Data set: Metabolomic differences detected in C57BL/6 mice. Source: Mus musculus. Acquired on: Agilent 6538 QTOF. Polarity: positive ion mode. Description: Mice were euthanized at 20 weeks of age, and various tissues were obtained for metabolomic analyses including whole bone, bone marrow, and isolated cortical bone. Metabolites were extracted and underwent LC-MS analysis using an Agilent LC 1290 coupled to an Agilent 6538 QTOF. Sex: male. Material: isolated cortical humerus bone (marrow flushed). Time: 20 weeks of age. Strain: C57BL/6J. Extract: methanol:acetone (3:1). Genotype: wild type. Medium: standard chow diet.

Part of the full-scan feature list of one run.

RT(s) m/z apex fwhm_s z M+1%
451 130.886 1.3e3 18 - -
452 123.962 6.4e3 75 - -
452 125.984 3.4e3 114 - -
452 149.935 2.6e3 65 - -
452 185.053 2.3e3 27 - -
452 295.188 1.9e3 37 - -
452 200.034 1.9e3 35 - -
452 292.875 1.7e3 8 - -
454 230.884 9.0e3 120 - -
454 114.955 6.1e3 138 - -
454 126.097 2.8e3 18 - -
454 163.966 2.2e3 20 - -
454 130.998 1.7e3 78 - -
455 144.923 3.0e3 35 - -
455 116.947 2.9e3 14 - -
455 117.957 2.3e3 38 - -
455 206.885 1.9e3 8 - -
455 172.856 1.6e3 34 - -
456 162.916 4.5e3 80 - -
456 197.891 2.9e3 42 - -
456 138.965 1.6e3 27 - -
458 237.006 1.4e3 26 - -
458 164.139 1.2e3 61 - -
459 130.084 7.0e3 44 - -
459 140.911 2.7e3 11 - -
459 139.984 1.6e3 34 - -
461 699.369 4.0e3 12 2 55
461 699.866 3.0e3 8 2 66
461 227.111 1.9e3 64 - -
461 308.841 1.6e3 20 - -
461 241.877 1.4e3 25 - -
462 469.252 7.3e3 5 3 65
462 153.060 4.1e3 45 - -
462 191.072 3.4e3 31 - -
462 140.915 2.8e3 84 - -
462 185.058 2.3e3 27 - -
462 474.570 2.0e3 7 - -
462 689.901 1.8e3 7 2 106
463 692.378 5.7e3 7 2 72
463 129.929 2.1e3 22 - -
463 285.089 1.8e3 40 - -
463 158.946 1.5e3 15 - -
463 134.896 1.5e3 27 - -
465 156.074 8.3e3 56 - -
465 204.884 6.3e3 78 - -
465 143.995 5.5e3 101 - -
465 282.902 1.7e3 27 - -
465 101.114 1.3e3 50 - -
465 263.109 1.3e3 15 - -
466 318.871 1.9e3 67 - -
466 437.183 1.8e3 10 - -
466 151.935 1.6e3 65 - -
467 110.941 5.1e3 210 - -
467 142.974 4.2e3 98 - -
467 168.111 3.6e3 42 - -
469 170.087 7.1e3 45 1 13
470 126.101 3.9e3 18 - -
470 721.383 3.6e3 8 2 70
470 305.148 2.4e3 42 - -
470 677.859 1.9e3 14 - -
470 194.854 1.8e3 19 - -
470 228.891 1.3e3 23 - -
471 221.874 2.7e3 64 - -
471 256.902 2.0e3 12 - -
471 213.861 1.4e3 14 - -
473 483.927 7.3e3 5 3 61
473 115.975 6.4e3 119 - -
473 231.905 4.4e3 54 - -
473 178.884 3.5e3 79 - -
473 453.157 1.4e3 7 - -
473 282.897 1.3e3 11 - -
474 714.394 3.3e3 7 2 89
474 339.938 1.7e3 22 - -
474 200.852 1.4e3 14 - -
474 711.915 1.3e3 7 - -
477 126.097 3.2e3 8 - -
477 254.965 2.6e3 37 - -
477 193.159 1.5e3 23 - -
478 338.919 2.2e3 25 - -
478 242.126 2.0e3 46 - -
480 245.013 7.2e3 29 1 8
480 223.030 5.1e3 30 - -
480 426.150 2.6e3 18 - -
480 152.901 2.3e3 48 - -
480 743.397 2.1e3 15 1 65
480 208.986 1.8e3 22 - -
480 260.981 1.5e3 23 - -
480 285.276 1.4e3 16 - -
481 220.984 1.7e3 15 - -
481 453.164 1.6e3 12 - -
481 161.977 1.5e3 35 - -
482 174.874 1.9e3 38 - -
482 282.902 1.3e3 12 - -
482 323.971 1.2e3 35 - -
484 280.020 1.6e3 33 - -
484 224.956 1.3e3 19 - -
485 498.604 4.0e3 10 3 71
485 126.101 2.9e3 12 - -
485 736.406 2.5e3 8 - -
485 206.885 1.2e3 30 - -
486 262.918 1.9e3 78 - -
486 496.951 1.6e3 8 - -
486 215.119 1.5e3 14 - -
486 213.861 1.4e3 11 - -
488 322.946 1.9e3 33 - -
488 161.106 1.4e3 15 - -
489 437.183 1.4e3 19 - -
489 186.100 1.3e3 37 - -
490 205.905 3.1e3 114 - -
490 532.170 2.5e3 12 - -
490 295.147 2.0e3 71 - -
492 231.900 3.6e3 14 - -
492 220.860 3.2e3 11 - -
492 248.893 2.2e3 50 - -
492 334.841 1.3e3 50 - -
493 116.947 2.2e3 37 - -
493 193.159 1.5e3 12 - -
495 513.271 6.5e3 5 3 70
495 758.416 1.8e3 7 - -
495 192.864 1.6e3 25 - -
495 292.869 1.4e3 23 - -
496 285.271 1.3e3 14 - -
499 101.114 1.3e3 37 - -
500 231.905 4.2e3 60 - -
501 212.140 2.8e3 146 - -
501 121.964 1.8e3 46 - -
503 172.856 1.8e3 25 - -
503 150.933 1.2e3 31 - -
504 526.298 2.1e3 10 3 76
504 168.887 1.2e3 31 - -
505 120.968 5.2e3 10 - -
505 527.951 4.7e3 8 3 102
505 217.103 3.6e3 41 - -
505 201.883 2.8e3 104 - -
505 256.902 2.1e3 64 - -
505 184.883 1.9e3 61 - -
507 220.860 2.7e3 30 - -
507 116.102 1.6e3 10 - -
507 194.932 1.4e3 11 - -
507 193.928 1.3e3 20 - -
508 112.954 8.4e3 125 - -
510 214.136 4.0e3 106 - -
510 305.154 2.1e3 59 - -
510 112.046 1.9e3 45 - -
510 116.951 1.7e3 10 - -
511 158.946 2.0e3 37 - -
512 120.964 6.4e3 16 - -
512 176.141 1.2e3 11 - -
515 213.886 1.7e3 23 - -
515 184.878 1.7e3 10 - -
516 108.957 5.5e3 166 - -
516 542.627 5.2e3 7 3 105
516 540.975 2.8e3 8 3 62
516 132.075 2.0e3 16 - -
516 113.105 1.3e3 34 - -
518 246.857 2.6e3 129 - -
518 234.880 1.3e3 19 - -
519 152.897 1.4e3 14 - -
519 161.106 1.2e3 18 - -
520 324.886 1.4e3 80 - -
522 128.960 3.0e3 11 - -
522 178.889 1.5e3 18 - -
522 197.886 1.4e3 11 - -
523 197.891 1.9e3 11 - -
523 278.886 1.3e3 23 - -
523 151.121 1.3e3 11 - -
525 241.882 1.5e3 8 - -
527 557.299 4.3e3 8 3 94
527 1259.934 1.2e3 40 - -
529 213.881 1.9e3 37 - -
529 178.884 1.7e3 14 - -
530 172.856 2.0e3 31 - -
530 198.121 1.7e3 19 - -
531 107.947 7.4e3 169 - -
531 132.075 1.8e3 29 - -
533 226.948 2.0e3 44 - -
533 193.923 2.0e3 29 - -
533 197.891 1.8e3 23 - -
533 158.959 1.5e3 18 - -
534 288.918 2.3e3 29 - -
534 191.856 1.6e3 14 - -
534 282.897 1.6e3 44 - -
535 160.982 4.1e3 52 - -
535 216.918 1.3e3 30 - -
537 571.976 4.3e3 7 3 79
537 134.891 2.3e3 53 - -
537 161.106 1.8e3 11 - -
537 570.654 1.6e3 11 - -
537 144.990 1.5e3 12 - -
537 241.877 1.4e3 31 - -
540 161.977 1.7e3 56 - -
540 176.136 1.2e3 12 - -
541 123.962 5.9e3 19 - -
541 111.943 4.7e3 26 - -
541 324.886 1.3e3 127 - -
544 120.968 4.8e3 25 - -
544 157.891 1.4e3 27 - -
545 115.956 5.1e3 16 - -
545 126.097 1.6e3 20 - -
545 584.999 1.6e3 7 - -
